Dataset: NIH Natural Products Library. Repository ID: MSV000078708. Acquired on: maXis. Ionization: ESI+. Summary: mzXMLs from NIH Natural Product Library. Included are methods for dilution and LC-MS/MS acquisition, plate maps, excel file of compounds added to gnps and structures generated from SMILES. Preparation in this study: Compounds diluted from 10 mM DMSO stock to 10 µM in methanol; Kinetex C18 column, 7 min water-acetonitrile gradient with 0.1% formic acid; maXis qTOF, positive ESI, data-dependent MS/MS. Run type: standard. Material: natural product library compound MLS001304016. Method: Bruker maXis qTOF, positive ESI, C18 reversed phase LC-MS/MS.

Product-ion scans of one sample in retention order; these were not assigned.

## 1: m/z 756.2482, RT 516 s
m/z (Th), abundance %
711.3749, 100
712.3806, 95
685.4356, 64
686.4444, 64
647.4470, 56
535.3137, 36
695.3512, 32
697.3476, 29
335.0508, 28
687.4439, 28

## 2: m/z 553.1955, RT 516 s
m/z (Th), abundance %
550.6253, 100
551.6317, 84
551.3646, 45
121.0688, 36
299.2574, 33
441.3415, 33
489.3074, 30
308.1224, 29
366.3571, 28
117.0966, 28

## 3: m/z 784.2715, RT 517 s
m/z (Th), abundance %
122.0970, 100
123.0961, 17
124.0874, 10
495.2720, 7
107.0729, 6
346.1648, 6
726.4833, 5
727.5185, 4
158.9660, 4
554.3315, 4

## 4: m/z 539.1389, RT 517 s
m/z (Th), abundance %
497.2800, 100
441.2096, 64
498.2816, 50
129.9854, 23
371.2107, 20
537.3958, 17
469.3768, 17
393.3109, 16
448.2248, 15
184.0605, 15

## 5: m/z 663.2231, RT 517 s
m/z (Th), abundance %
495.2664, 100
439.2036, 69
551.3265, 66
383.1383, 60
496.2593, 50
552.3246, 40
440.2061, 34
327.0772, 25
607.3836, 21
608.3969, 16

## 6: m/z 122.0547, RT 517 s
m/z (Th), abundance %
107.0737, 100
106.0678, 84
107.0940, 39

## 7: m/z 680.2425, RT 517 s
m/z (Th), abundance %
495.2634, 100
551.3242, 66
439.2039, 65
607.3846, 47
383.1376, 39
496.2722, 34
663.4504, 33
552.3242, 29
440.2043, 26
608.3979, 24

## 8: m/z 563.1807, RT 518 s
m/z (Th), abundance %
561.3887, 100
158.9665, 65
436.2963, 38
526.8270, 38
226.9485, 35
343.1261, 33
466.9394, 32
485.7385, 32
560.4229, 32
296.3377, 31

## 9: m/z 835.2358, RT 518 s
m/z (Th), abundance %
173.0779, 100
226.9540, 20
172.1071, 17
175.1236, 17
685.4311, 15
832.5939, 12
831.5974, 12
833.5571, 11
174.0840, 11
174.1276, 8

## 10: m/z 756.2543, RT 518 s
m/z (Th), abundance %
711.3886, 100
685.4379, 78
686.4382, 71
712.3800, 55
687.4485, 41
713.3871, 35
95.0673, 30
753.4705, 23
695.3450, 22
695.3853, 22

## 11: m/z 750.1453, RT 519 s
m/z (Th), abundance %
709.3777, 100
711.3732, 66
710.3793, 52
685.4319, 42
712.3857, 33
693.3546, 29
694.3531, 19
686.4370, 17
655.3325, 17
632.4258, 11

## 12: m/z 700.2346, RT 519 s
m/z (Th), abundance %
226.9525, 100
274.1363, 96
320.1470, 89
302.1358, 86
416.2211, 78
641.4521, 78
201.1308, 76
529.3444, 68
640.4516, 65
528.3253, 62

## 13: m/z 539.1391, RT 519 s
m/z (Th), abundance %
497.2768, 100
498.2669, 44
537.3325, 39
537.2397, 39
329.2053, 35
441.2204, 33
443.2370, 32
537.4907, 30
537.3763, 30
226.9490, 29

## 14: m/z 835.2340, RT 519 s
m/z (Th), abundance %
173.0780, 100
175.1222, 40
176.1440, 21
831.5854, 19
174.0813, 17
172.1108, 13
833.6016, 13
267.0896, 12
685.4379, 11
158.9648, 10

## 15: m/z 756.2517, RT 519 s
m/z (Th), abundance %
686.4378, 100
685.4318, 75
712.3737, 43
687.4321, 36
711.3853, 30
713.3723, 20
523.2353, 19
695.3333, 17
621.4260, 17
183.0978, 17

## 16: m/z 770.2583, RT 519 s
m/z (Th), abundance %
108.0805, 100
226.9511, 30
109.0798, 28
685.4384, 28
687.4380, 20
198.9836, 19
388.2500, 16
169.9239, 12
106.0891, 11
545.2581, 11

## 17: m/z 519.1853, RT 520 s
m/z (Th), abundance %
407.2346, 100
517.3717, 55
408.2456, 46
463.3007, 21
295.1153, 17
438.4160, 16
129.9917, 16
407.1236, 16
158.9640, 14
181.9528, 14

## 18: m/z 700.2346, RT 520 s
m/z (Th), abundance %
246.1490, 100
640.4583, 97
588.3624, 95
641.4467, 77
416.2055, 75
256.1331, 73
158.9620, 51
274.1412, 51
320.1544, 49
226.9582, 48

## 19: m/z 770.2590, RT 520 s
m/z (Th), abundance %
108.0813, 100
685.4362, 19
109.0784, 12
700.4752, 11
736.4973, 9
167.1160, 8
303.2269, 7
243.0333, 7
686.4505, 7
110.0804, 7

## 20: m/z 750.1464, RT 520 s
m/z (Th), abundance %
709.3770, 100
685.4330, 74
711.3805, 63
686.4335, 54
710.3817, 53
693.3522, 43
251.0822, 24
694.3536, 24
695.3502, 17
653.3093, 14

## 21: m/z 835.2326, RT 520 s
m/z (Th), abundance %
173.0784, 100
172.1117, 36
175.1225, 26
685.4471, 17
833.6169, 13
176.1432, 13
832.5932, 12
158.9649, 11
174.1225, 10
226.9565, 10

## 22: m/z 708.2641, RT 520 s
m/z (Th), abundance %
551.3256, 100
607.3823, 80
383.1388, 68
496.2691, 55
705.4993, 50
608.3939, 40
158.9618, 38
607.4393, 37
495.2738, 33
327.0852, 29

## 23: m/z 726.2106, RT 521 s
m/z (Th), abundance %
685.4354, 100
686.4394, 49
687.4391, 11
688.4365, 2

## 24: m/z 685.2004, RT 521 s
m/z (Th), abundance %
552.3308, 100

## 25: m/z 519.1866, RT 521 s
m/z (Th), abundance %
407.2396, 100
517.3832, 51
295.1169, 32
408.2392, 26
517.3776, 18
474.2974, 13
351.1734, 13
329.1409, 12
297.6999, 12
497.6726, 12

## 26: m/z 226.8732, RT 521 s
m/z (Th), abundance %
209.1042, 100
211.1219, 59
98.9684, 57
199.1159, 53
183.0927, 49
184.0986, 47
210.1185, 47
179.0834, 46
185.1100, 46
197.1103, 46

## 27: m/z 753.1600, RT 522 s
m/z (Th), abundance %
710.3802, 100
685.4316, 92
709.3780, 74
686.4409, 53
711.3716, 48
687.4373, 32
693.3440, 27
713.3956, 27
751.5256, 25
712.3786, 18

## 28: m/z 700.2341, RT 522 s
m/z (Th), abundance %
226.9542, 100
228.1384, 57
641.4604, 45
158.9632, 39
256.1284, 37
640.4495, 29
528.3041, 28
311.2895, 27
529.3250, 27
292.1424, 23

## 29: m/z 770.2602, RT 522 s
m/z (Th), abundance %
108.0807, 100
109.0771, 35
226.9478, 30
686.4318, 18
685.4433, 16
161.1065, 13
369.2123, 10
362.9595, 10
551.3829, 9
320.1396, 9

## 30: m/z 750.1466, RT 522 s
m/z (Th), abundance %
709.3816, 100
710.3803, 68
685.4330, 66
711.3762, 62
712.3828, 31
686.4357, 30
695.3475, 29
693.3538, 27
265.9575, 16
412.7041, 15

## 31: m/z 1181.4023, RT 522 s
m/z (Th), abundance %
519.3646, 100
520.3682, 44
685.4456, 12
521.3680, 8
226.9495, 6
408.2379, 6
687.4447, 6
300.6950, 5
371.1576, 5
430.9156, 5

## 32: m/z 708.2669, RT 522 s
m/z (Th), abundance %
495.2604, 100
607.3819, 77
551.3376, 73
383.1261, 40
663.4431, 38
371.1601, 36
439.2089, 36
706.5388, 33
705.4689, 31
704.5021, 29

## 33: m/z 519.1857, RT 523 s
m/z (Th), abundance %
517.3739, 100
407.2395, 92
408.2361, 32
295.1165, 25
409.2303, 23
277.1143, 20
349.2330, 20
227.1276, 19
252.8638, 19
288.0948, 19

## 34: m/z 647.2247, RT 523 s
m/z (Th), abundance %
535.3258, 100
645.5265, 78
226.9520, 76
227.2026, 53
368.9180, 53
645.4813, 52
197.9780, 49
629.0631, 47
153.0108, 45
434.3288, 45

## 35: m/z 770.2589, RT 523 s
m/z (Th), abundance %
108.0810, 100
685.4262, 52
109.0797, 44
226.9469, 35
437.2912, 23
283.1872, 22
686.4170, 21
337.9335, 20
413.2827, 20
161.0939, 19

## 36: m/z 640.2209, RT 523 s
m/z (Th), abundance %
121.0108, 100
311.2924, 94
137.0098, 76
172.1210, 63
192.1926, 56
486.8147, 55
329.1085, 53
544.3719, 51
562.8406, 51
122.9905, 49

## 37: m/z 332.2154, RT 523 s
m/z (Th), abundance %
240.2656, 100
274.0878, 23
312.1322, 23
241.2801, 21
284.1324, 20
296.3280, 20
314.1538, 18
290.1795, 17
298.1225, 16
300.8504, 16

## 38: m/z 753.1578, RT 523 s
m/z (Th), abundance %
685.4346, 100
711.3817, 98
709.3835, 89
710.3788, 62
686.4310, 55
712.3761, 35
226.9436, 30
695.3330, 28
489.1724, 27
243.9337, 27

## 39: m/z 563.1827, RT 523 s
m/z (Th), abundance %
561.3932, 100
281.2992, 47
456.2971, 40
267.2542, 36
560.8875, 36
186.1869, 34
282.2869, 32
226.9498, 31
131.1606, 28
561.4512, 27

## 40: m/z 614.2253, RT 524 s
m/z (Th), abundance %
502.3113, 100
390.1910, 54
612.4222, 38
611.4236, 38
504.3269, 32
503.3147, 30
558.3872, 26
214.9677, 20
270.9837, 19
351.9396, 19

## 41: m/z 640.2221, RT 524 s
m/z (Th), abundance %
283.2577, 100
636.9417, 100
381.2340, 93
546.7817, 93
618.3832, 92
226.9544, 90
283.2249, 90
580.6212, 90
145.9574, 85
232.8935, 85

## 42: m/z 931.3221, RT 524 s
m/z (Th), abundance %
259.0973, 100
305.1087, 75
928.6831, 63
871.6166, 53
323.1146, 49
267.0753, 47
226.9548, 42
295.1241, 38
274.1447, 32
192.0553, 30

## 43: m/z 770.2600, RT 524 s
m/z (Th), abundance %
108.0821, 100
109.0834, 21
226.9524, 19
685.4317, 16
554.0425, 13
766.5609, 12
423.2768, 11
333.2130, 10
312.7840, 10
766.5058, 10

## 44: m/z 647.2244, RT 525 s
m/z (Th), abundance %
645.4985, 100
107.9675, 37
139.0042, 36
149.0198, 33
283.2617, 33
561.4031, 33
644.8269, 33
645.3807, 33
320.8717, 32
535.3206, 32

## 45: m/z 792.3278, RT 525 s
m/z (Th), abundance %
130.1595, 100
789.5386, 75
790.5583, 63
617.4100, 53
279.0967, 51
730.5303, 49
189.0908, 48
280.0868, 47
261.0843, 44
207.1007, 44

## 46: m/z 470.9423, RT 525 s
m/z (Th), abundance %
172.1151, 100
116.0565, 48
173.1188, 43
469.3714, 25
401.2181, 21
173.1411, 18
116.0289, 15
151.8144, 15
172.0586, 13
197.9749, 13

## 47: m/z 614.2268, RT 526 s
m/z (Th), abundance %
502.3141, 100
611.9278, 26
255.2304, 26
612.4255, 25
390.1831, 22
371.1494, 20
382.0694, 19
503.3227, 18
611.4305, 18
503.1096, 18

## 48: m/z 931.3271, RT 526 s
m/z (Th), abundance %
277.1103, 100
929.6915, 92
261.1116, 82
259.0974, 73
868.6525, 69
928.6816, 66
305.0959, 61
231.1000, 48
287.0921, 48
429.2772, 42

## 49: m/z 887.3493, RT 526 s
m/z (Th), abundance %
226.9612, 100
663.4046, 86
776.5257, 84
225.1383, 80
775.5313, 72
885.6556, 64
243.9465, 62
551.2875, 62
885.6116, 50
391.9083, 48

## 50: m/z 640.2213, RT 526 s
m/z (Th), abundance %
283.2631, 100
137.0110, 83
121.0100, 80
638.2373, 66
138.9805, 49
391.3001, 49
553.3018, 47
637.3804, 47
249.0241, 45
268.9656, 44

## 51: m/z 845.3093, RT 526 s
m/z (Th), abundance %
186.1299, 100
279.0871, 93
185.1154, 67
510.3440, 64
317.1741, 62
319.1622, 62
673.4453, 62
810.9653, 60
525.7421, 58
843.6488, 58

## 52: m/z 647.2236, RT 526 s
m/z (Th), abundance %
123.0084, 100
645.4932, 92
535.3271, 44
418.2546, 33
611.4137, 33
643.5057, 31
184.8881, 29
158.9667, 28
139.0040, 27
643.4722, 27

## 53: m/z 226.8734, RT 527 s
m/z (Th), abundance %
169.0750, 100
183.1114, 60
158.0992, 59
183.9904, 55
206.0958, 55
98.9622, 52
170.0823, 51
196.0913, 51
156.0040, 49
195.1012, 48

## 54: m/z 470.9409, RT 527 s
m/z (Th), abundance %
172.1146, 100
116.0550, 75
469.3968, 20
129.9890, 16
141.8882, 16
286.0408, 15
174.1127, 14
197.9827, 13
469.3222, 13
268.0188, 11

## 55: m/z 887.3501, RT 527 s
m/z (Th), abundance %
663.4048, 100
775.5186, 86
533.2732, 62
475.1111, 42
885.6351, 40
207.1343, 40
328.1988, 40
243.9399, 39
422.8901, 39
225.1411, 38

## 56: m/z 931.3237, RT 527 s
m/z (Th), abundance %
928.6796, 100
323.1140, 95
929.6794, 80
277.1089, 56
259.0951, 54
287.0918, 51
213.0968, 44
871.6388, 44
305.0975, 42
699.4855, 40

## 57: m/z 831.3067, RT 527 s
m/z (Th), abundance %
173.0793, 100
719.4719, 91
226.9519, 67
607.3428, 57
720.4661, 53
391.2691, 45
335.2134, 41
552.2770, 41
267.0921, 33
268.9485, 31

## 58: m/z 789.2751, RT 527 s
m/z (Th), abundance %
122.0977, 100
279.0850, 98
787.5505, 62
729.5244, 56
189.0916, 55
252.8762, 54
251.0931, 53
297.0855, 50
226.9488, 44
786.6326, 39

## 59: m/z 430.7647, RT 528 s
m/z (Th), abundance %
311.2875, 100
312.2973, 60
226.9456, 43
112.0753, 39
158.9662, 39
267.1433, 38
300.2255, 38
373.2268, 38
154.1304, 36
309.9976, 34

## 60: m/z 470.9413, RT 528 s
m/z (Th), abundance %
172.1160, 100
116.0532, 33
172.1366, 25
469.3737, 18
117.0125, 13
195.9909, 13
118.0458, 13
208.9859, 13
234.0754, 13
270.0233, 13

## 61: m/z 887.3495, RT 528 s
m/z (Th), abundance %
777.5472, 100
776.5356, 78
775.5288, 76
645.4082, 74
430.9055, 64
551.2772, 64
265.9519, 62
194.1341, 59
544.2781, 59
607.3535, 56

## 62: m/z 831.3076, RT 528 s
m/z (Th), abundance %
719.4650, 100
607.3445, 59
720.4725, 55
249.0740, 48
267.0814, 48
495.2136, 44
158.9671, 42
335.2226, 42
533.2849, 40
122.0958, 40

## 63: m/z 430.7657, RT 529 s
m/z (Th), abundance %
312.2978, 100
185.9610, 84
385.2726, 77
310.2639, 76
158.9626, 71
186.1809, 69
311.2915, 68
366.4101, 65
226.9455, 53
371.2453, 53

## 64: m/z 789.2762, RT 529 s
m/z (Th), abundance %
617.3971, 100
786.5697, 71
235.0959, 68
122.0995, 66
729.5247, 66
215.0783, 62
279.0852, 58
226.9502, 57
261.0755, 56
787.5350, 55

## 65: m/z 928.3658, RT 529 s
m/z (Th), abundance %
323.1129, 100
305.1029, 71
259.0978, 59
362.1588, 49
926.6591, 47
869.6634, 46
871.6259, 39
759.5143, 39
757.5386, 37
872.6329, 35

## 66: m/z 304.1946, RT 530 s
m/z (Th), abundance %
213.2370, 100
212.2356, 99
287.1461, 66
172.1120, 43
262.1411, 36
222.1192, 29
204.0865, 27
262.0316, 27
290.1793, 27
95.0849, 26

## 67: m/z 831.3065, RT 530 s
m/z (Th), abundance %
226.9559, 100
607.3467, 88
719.4672, 88
721.4785, 73
608.3484, 66
663.3923, 56
720.4795, 55
207.1401, 52
174.9393, 50
811.7910, 48

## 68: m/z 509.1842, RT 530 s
m/z (Th), abundance %
507.3294, 100
506.3904, 65
506.3422, 57
151.1135, 47
408.7913, 47
259.9192, 46
465.2984, 45
371.1458, 44
129.9865, 41
443.2333, 40

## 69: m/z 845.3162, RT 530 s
m/z (Th), abundance %
226.9520, 100
216.9234, 94
561.3364, 79
279.0868, 77
510.3484, 76
843.5966, 74
379.9201, 71
621.3607, 71
843.6398, 71
207.1430, 67

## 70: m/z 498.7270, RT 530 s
m/z (Th), abundance %
158.9633, 100
473.7771, 33
162.0146, 32
171.0676, 26
149.0945, 24
330.2176, 19
353.1228, 19
466.3079, 19
226.9478, 18
371.1689, 18

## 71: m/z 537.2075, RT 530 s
m/z (Th), abundance %
158.9688, 100
226.9535, 72
185.0395, 56
252.9997, 52
535.3126, 51
386.1877, 50
156.0737, 49
265.9671, 49
437.2908, 45
481.2533, 45

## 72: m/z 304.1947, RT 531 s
m/z (Th), abundance %
212.2367, 100
246.1363, 51
255.0904, 49
213.2380, 47
148.9270, 44
182.1755, 44
136.1162, 38
192.0629, 36
262.1445, 36
128.9589, 35

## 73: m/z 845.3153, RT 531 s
m/z (Th), abundance %
265.9612, 100
129.9870, 94
561.3381, 83
842.6404, 81
226.2194, 66
261.0745, 63
621.3690, 63
135.0040, 57
311.3028, 57
475.0605, 57

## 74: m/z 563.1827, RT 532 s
m/z (Th), abundance %
561.3954, 100
226.9526, 75
560.3630, 39
184.8916, 31
227.0706, 30
158.9654, 27
281.2979, 27
351.1995, 27
419.2150, 26
283.2875, 25

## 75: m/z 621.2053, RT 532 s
m/z (Th), abundance %
619.4387, 100
619.3911, 58
341.3886, 56
529.5310, 56
116.0501, 53
297.2759, 50
595.0665, 50
309.3325, 49
135.0016, 48
340.3539, 46

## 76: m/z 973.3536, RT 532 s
m/z (Th), abundance %
226.9495, 100
362.9166, 63
265.9672, 57
913.6665, 56
970.6564, 53
175.0815, 53
971.7083, 52
243.1044, 45
326.1776, 41
243.9427, 41

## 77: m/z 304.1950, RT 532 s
m/z (Th), abundance %
212.2364, 100
274.1470, 25
135.0988, 23
213.2401, 21
125.9391, 18
273.1132, 18
276.1741, 16
261.1207, 15
288.1251, 15
263.1605, 14

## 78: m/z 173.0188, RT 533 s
m/z (Th), abundance %
160.0995, 100
159.0915, 97
144.0823, 79
145.0781, 78
171.1013, 76
131.0716, 55
144.9559, 48
146.0771, 44
155.0528, 42
155.0833, 42

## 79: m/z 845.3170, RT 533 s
m/z (Th), abundance %
279.0825, 100
843.5640, 96
226.9498, 89
235.0998, 78
561.3455, 65
603.3242, 53
782.5160, 52
733.4780, 51
785.6145, 51
509.2505, 50

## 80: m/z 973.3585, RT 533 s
m/z (Th), abundance %
226.9524, 100
971.6628, 52
970.6591, 43
305.0956, 38
351.1148, 35
354.1859, 31
970.5804, 29
308.9930, 27
333.0920, 26
336.1612, 26

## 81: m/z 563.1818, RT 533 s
m/z (Th), abundance %
561.3948, 100
532.8521, 62
158.9634, 39
217.0965, 39
386.1722, 37
207.0571, 32
560.4175, 32
281.2940, 30
495.3753, 30
545.0546, 29

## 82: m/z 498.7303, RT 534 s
m/z (Th), abundance %
158.9632, 100
496.8206, 27
119.0908, 26
457.2924, 25
228.9549, 25
208.1728, 24
180.1049, 24
192.9051, 22
226.9481, 21
280.1974, 20

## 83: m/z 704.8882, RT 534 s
m/z (Th), abundance %
226.9498, 100
158.9665, 38
186.9695, 33
640.2793, 32
135.0826, 30
591.4091, 30
419.2640, 29
200.0888, 27
294.9522, 26
432.9154, 26

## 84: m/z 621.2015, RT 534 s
m/z (Th), abundance %
618.6436, 100
619.4226, 94
619.4763, 94
130.9874, 85
173.0810, 82
242.9245, 79
613.6440, 79
406.0798, 77
618.4184, 76
219.1306, 74

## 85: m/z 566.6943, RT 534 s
m/z (Th), abundance %
564.3842, 100
226.9511, 95
563.3772, 54
540.4597, 30
534.8342, 29
159.9717, 25
202.2172, 25
541.6031, 25
372.1821, 24
526.3712, 24

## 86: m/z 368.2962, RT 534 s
m/z (Th), abundance %
324.3148, 100
184.8961, 72
286.3037, 60
167.1827, 58
270.7699, 57
353.3999, 57
325.3138, 53
325.1595, 51
350.1523, 17

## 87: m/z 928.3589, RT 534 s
m/z (Th), abundance %
323.1140, 100
926.6558, 72
871.6176, 67
360.1414, 54
298.1534, 52
305.1015, 51
362.1613, 48
925.6824, 48
279.1224, 48
816.5726, 47

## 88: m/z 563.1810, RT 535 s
m/z (Th), abundance %
226.9489, 100
158.9626, 90
281.3004, 90
550.5981, 65
135.0017, 56
561.3979, 56
500.4115, 53
112.0501, 51
281.2112, 51
502.0647, 49

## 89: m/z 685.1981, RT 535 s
m/z (Th), abundance %
341.0690, 100
359.0345, 94
683.4232, 94
158.9665, 93
226.9520, 91
239.0988, 90
296.9176, 87
401.9794, 84
547.3109, 82
311.2969, 77

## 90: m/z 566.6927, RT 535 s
m/z (Th), abundance %
158.9640, 100
563.3759, 80
564.3765, 75
226.9512, 66
226.8488, 33
495.2206, 30
298.3322, 29
120.0746, 28
532.3560, 28
564.2937, 27

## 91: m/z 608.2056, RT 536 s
m/z (Th), abundance %
317.0521, 100
566.2747, 56
333.0647, 50
335.0643, 45
565.2669, 45
334.0695, 42
299.0212, 41
255.2336, 41
606.4357, 39
191.1428, 36

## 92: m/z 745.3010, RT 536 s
m/z (Th), abundance %
521.3130, 100
633.4153, 99
226.9458, 78
709.3751, 76
317.9256, 71
685.4530, 71
146.0556, 70
250.1274, 67
158.9665, 65
709.9555, 65

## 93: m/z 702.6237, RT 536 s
m/z (Th), abundance %
226.9494, 100
158.9615, 46
580.4805, 23
157.0626, 21
217.1172, 21
399.1870, 21
180.9554, 21
699.4771, 20
122.1004, 19
555.3906, 19

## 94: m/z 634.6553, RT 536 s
m/z (Th), abundance %
158.9677, 100
226.9505, 95
266.1427, 25
171.0626, 24
403.2151, 24
193.0794, 23
309.2696, 23
222.9983, 23
159.9617, 22
632.9028, 22

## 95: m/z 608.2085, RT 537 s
m/z (Th), abundance %
565.2633, 100
317.0554, 71
605.4109, 63
606.3869, 44
335.0634, 42
564.2774, 31
191.1453, 30
493.1359, 26
334.0705, 25
333.0718, 23

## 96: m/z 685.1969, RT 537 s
m/z (Th), abundance %
683.4268, 100
681.4752, 98
198.9612, 94
344.1274, 79
343.1372, 78
626.4293, 78
297.2739, 76
167.0513, 73
223.0901, 73
124.9960, 71

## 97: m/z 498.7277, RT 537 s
m/z (Th), abundance %
158.9634, 100
496.3155, 33
178.9820, 30
226.9517, 30
227.1993, 28
455.1238, 27
495.3394, 26
175.1209, 25
133.9767, 23
227.9469, 23

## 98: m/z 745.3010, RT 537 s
m/z (Th), abundance %
633.4207, 100
226.9524, 92
270.9773, 67
521.2996, 67
265.9560, 60
743.2194, 59
522.3076, 54
236.1048, 52
409.1752, 51
709.3777, 51

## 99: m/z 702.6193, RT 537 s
m/z (Th), abundance %
226.9507, 100
158.9664, 30
669.9602, 17
700.6041, 15
118.0893, 13
360.9182, 13
699.4869, 13
294.9450, 12
620.9122, 12
240.9584, 12

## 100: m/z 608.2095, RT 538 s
m/z (Th), abundance %
317.0549, 100
335.0670, 81
565.2692, 77
301.0398, 62
605.4210, 60
283.2583, 58
129.9874, 53
315.0576, 53
334.0687, 47
333.0654, 46
